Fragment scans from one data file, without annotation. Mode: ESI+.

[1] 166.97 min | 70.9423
m/z,Intensität
53.939,733
54.034,220
55.935,258
68.049,635
70.943,999

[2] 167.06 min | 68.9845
m/z,Intensität
41.038,304
42.033,999

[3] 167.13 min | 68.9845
m/z,Intensität
52.941,999
65.964,138
68.984,102

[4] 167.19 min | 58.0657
m/z,Intensität
42.035,999
43.041,148
55.934,192
58.064,79

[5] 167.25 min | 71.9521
m/z,Intensität
42.034,365
44.050,999
55.054,114
55.935,405
55.956,75
56.050,71
57.058,446
71.952,494

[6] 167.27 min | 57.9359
m/z,Intensität
41.038,88
42.035,455
43.043,104
56.049,42
57.935,999

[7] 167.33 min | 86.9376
m/z,Intensität
41.038,192
53.939,185
55.934,76
56.964,220
57.934,236
68.996,148
69.935,999
70.943,595

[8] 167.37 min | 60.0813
m/z,Intensität
43.018,288
43.029,163
43.040,64
44.050,999
44.082,30
45.058,396
60.081,316

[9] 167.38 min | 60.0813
m/z,Intensität
42.034,274
43.019,469
44.050,999
45.058,380
60.081,169

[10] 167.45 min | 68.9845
m/z,Intensität
40.497,394
40.987,564
41.040,189
42.035,999
55.935,663

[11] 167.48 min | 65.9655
m/z,Intensität
56.966,349
65.965,999

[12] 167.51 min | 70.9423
m/z,Intensität
41.039,512
41.065,22
42.985,88
44.050,470
44.075,22
44.274,21
53.939,610
70.941,999

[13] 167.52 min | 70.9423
m/z,Intensität
43.017,270
43.054,606
53.940,501
70.942,999

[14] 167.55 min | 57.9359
m/z,Intensität
42.034,213
42.245,11
43.042,233
55.934,32
56.051,11
57.935,999

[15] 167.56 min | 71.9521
m/z,Intensität
41.040,36
42.034,353
44.050,997
53.038,190
55.054,277
55.934,229
55.957,32
56.049,178
57.058,999
71.953,863

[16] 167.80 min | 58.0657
m/z,Intensität
42.034,774
43.043,999
56.051,140
58.066,432

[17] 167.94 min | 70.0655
m/z,Intensität
41.105,15
42.034,363
43.055,234
53.939,74
70.065,999

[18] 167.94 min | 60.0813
m/z,Intensität
42.035,105
43.019,283
44.050,999
45.058,299
49.986,47
60.082,170

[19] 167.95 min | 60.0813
m/z,Intensität
42.035,39
43.019,86
43.029,32
44.050,999
45.058,261
60.082,257

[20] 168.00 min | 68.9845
m/z,Intensität
42.033,56
49.987,999
66.336,48
68.987,33

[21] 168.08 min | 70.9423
m/z,Intensität
42.985,88
53.039,452
53.061,38
53.069,23
53.940,413
68.964,145
70.942,999

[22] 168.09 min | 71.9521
m/z,Intensität
41.038,38
42.035,382
44.050,999
55.053,54
55.935,104
56.050,213
57.058,464
71.952,517

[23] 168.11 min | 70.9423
m/z,Intensität
42.041,27
43.036,64
43.054,130
44.050,219
53.940,155
55.936,314
56.288,29
70.942,999

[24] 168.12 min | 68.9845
m/z,Intensität
40.495,999
40.520,44
40.987,599
41.040,569
55.936,561
65.965,600

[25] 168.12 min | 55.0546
m/z,Intensität
53.939,999
54.151,34
54.945,193

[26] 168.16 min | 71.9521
m/z,Intensität
40.262,45
42.034,713
44.050,951
55.055,381
55.934,318
55.957,166
56.050,323
57.058,593
71.952,999

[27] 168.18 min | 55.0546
m/z,Intensität
53.939,999
53.969,13
54.947,981
54.978,27
55.055,276
55.071,69
55.085,15

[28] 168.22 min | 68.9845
m/z,Intensität
41.039,350
42.034,999
42.055,62
43.055,524

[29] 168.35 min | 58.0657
m/z,Intensität
42.034,999
55.934,173
58.065,385

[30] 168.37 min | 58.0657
m/z,Intensität
42.034,901
43.193,83
44.050,204
56.050,151
58.066,999

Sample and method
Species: Homo sapiens
MS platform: 6545 Q-TOF LC/MS
Study: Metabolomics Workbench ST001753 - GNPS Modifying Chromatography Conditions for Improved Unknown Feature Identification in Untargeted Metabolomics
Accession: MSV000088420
